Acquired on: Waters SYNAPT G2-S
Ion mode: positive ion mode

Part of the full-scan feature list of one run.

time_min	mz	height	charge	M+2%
2.61	235.096	2.2e3	-	-
2.61	215.103	1.8e3	-	-
2.67	241.105	3.5e4	-	-
2.67	288.084	3.1e4	-	-
2.67	260.186	1.7e4	-	-
2.67	211.144	1.5e4	-	-
2.67	193.050	1.1e4	-	-
2.67	328.212	1.1e4	1	-
2.67	294.170	7.9e3	-	-
2.67	387.126	3.1e3	-	-
2.67	235.170	2.7e3	-	-
2.67	119.086	2.7e3	-	-
2.67	220.097	2.6e3	-	-
2.67	137.097	2.6e3	-	-
2.75	232.986	3.8e4	-	-
2.75	237.074	3.5e4	-	-
2.75	226.968	1.6e4	-	-
2.75	137.060	5.8e3	-	-
2.75	163.007	3.6e3	-	-
2.75	179.070	3.3e3	-	-
2.75	133.065	3.2e3	-	-
2.75	167.107	2.5e3	-	-
2.81	206.080	7.6e3	-	-
2.81	230.079	5.3e3	-	-
2.81	151.076	5.2e3	-	-
2.81	193.086	4.8e3	-	-
2.81	290.100	4.4e3	-	-
2.81	317.120	3.1e3	-	-
2.81	109.065	3.0e3	-	-
2.81	197.080	2.8e3	-	-
2.89	272.186	3.3e4	1	-
2.89	397.110	5.4e3	-	-
2.89	194.079	3.9e3	-	-
2.89	305.186	2.9e3	-	-
2.89	191.070	2.7e3	-	-
2.89	145.065	2.2e3	-	-
2.94	279.131	2.1e5	-	-
2.94	344.206	3.8e4	1	-
2.94	130.050	1.8e4	-	-
2.94	164.071	9.5e3	-	-
2.94	147.077	7.6e3	-	-
2.94	129.066	7.1e3	-	-
2.94	262.105	5.1e3	-	-
2.94	111.081	4.4e3	-	-
2.94	221.080	3.8e3	-	-
2.94	276.124	3.1e3	-	-
2.94	227.126	2.9e3	-	-
2.94	163.039	2.5e3	-	-
2.94	207.065	2.4e3	-	-
2.94	319.131	2.0e3	-	-
3.02	239.089	1.4e4	-	-
3.02	316.212	1.1e4	-	-
3.02	209.079	6.2e3	-	-
3.02	123.081	5.4e3	-	-
3.02	120.081	4.2e3	-	-
3.02	483.146	3.3e3	-	-
3.02	207.101	2.3e3	-	-
3.08	361.147	4.9e3	-	-
3.08	265.104	2.5e3	-	-
3.08	259.144	2.4e3	-	-
3.08	463.156	2.0e3	-	-
3.08	209.116	2.0e3	-	-
3.08	323.157	1.9e3	-	-
3.14	152.071	3.6e4	-	-
3.14	110.060	1.5e4	-	-
3.14	191.070	1.2e4	-	-
3.14	134.060	8.7e3	-	-
3.14	267.120	5.8e3	1	-
3.14	191.106	3.2e3	-	-
3.14	383.130	3.0e3	-	-
3.14	399.125	3.0e3	-	-
3.14	217.159	2.4e3	-	-
3.14	323.162	1.8e3	-	-
3.22	260.089	4.4e3	-	-
3.22	291.131	4.1e3	-	-
3.22	107.049	2.4e3	-	-
3.22	387.163	2.0e3	-	-
3.22	427.156	1.9e3	-	-
3.22	247.095	1.9e3	-	-
3.28	272.185	1.8e4	-	-
3.28	273.167	1.0e4	1	-
3.28	206.081	8.3e3	-	-
3.28	330.227	7.4e3	-	-
3.28	188.071	5.8e3	-	-
3.28	130.065	4.3e3	-	-
3.28	118.065	3.4e3	-	-
3.28	177.055	2.9e3	-	-
3.28	253.104	2.3e3	-	-
3.28	247.131	2.1e3	-	-
3.28	146.060	2.1e3	-	-
3.28	229.141	1.8e3	-	-
3.28	195.066	1.8e3	-	-
3.41	235.130	1.8e4	-	-
3.41	287.146	8.4e3	1	-
3.41	177.127	6.1e3	-	-
3.41	135.117	2.9e3	-	-
3.41	135.044	2.6e3	-	-
3.41	181.086	2.1e3	-	-
3.49	345.152	5.6e3	-	-
3.49	462.232	3.3e3	1	-
